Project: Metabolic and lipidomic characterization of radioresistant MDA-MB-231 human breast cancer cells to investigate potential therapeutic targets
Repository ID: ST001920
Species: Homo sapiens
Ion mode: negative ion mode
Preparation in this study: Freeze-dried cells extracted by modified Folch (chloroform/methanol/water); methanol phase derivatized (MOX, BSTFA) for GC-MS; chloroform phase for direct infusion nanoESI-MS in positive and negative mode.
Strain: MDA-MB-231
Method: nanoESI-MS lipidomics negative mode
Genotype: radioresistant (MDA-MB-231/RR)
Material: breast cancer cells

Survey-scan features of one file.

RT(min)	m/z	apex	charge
1.10	634.2	4.0e3	-
1.10	1086.4	4.0e3	-
1.10	885.3	4.0e3	-
1.10	1065.3	3.9e3	-
1.10	747.8	3.9e3	-
1.10	1037.6	3.6e3	-
1.10	626.4	3.5e3	-
1.10	719.8	3.5e3	-
1.10	557.8	3.4e3	-
1.10	1088.4	3.1e3	-
1.10	551.6	3.1e3	-
1.10	1056.5	3.1e3	-
1.10	574.0	3.0e3	-
1.10	1084.7	3.0e3	1
1.10	638.3	3.0e3	-
1.10	1084.3	3.0e3	-
1.10	613.4	6.6e3	-
1.10	635.3	4.4e3	1
1.12	583.4	6.8e3	-
1.13	534.8	6.9e3	-
1.13	785.2	4.4e3	-
1.13	640.0	2.9e3	-
1.13	591.9	4.9e3	-
1.13	581.8	4.6e3	-
1.13	508.7	3.9e3	-
1.13	606.0	3.9e3	-
1.13	549.9	3.6e3	-
1.13	550.9	3.0e3	-
1.13	632.9	5.7e3	-
1.13	566.7	5.1e3	-
1.13	598.0	4.7e3	-
1.13	789.1	3.5e3	-
1.13	590.5	3.4e3	-
1.13	604.9	3.2e3	-
1.13	616.0	8.1e3	-
1.13	577.9	7.1e3	1
1.13	606.4	6.9e3	-
1.13	666.3	6.8e3	1
1.13	568.1	6.6e3	1
1.13	759.8	6.2e3	-
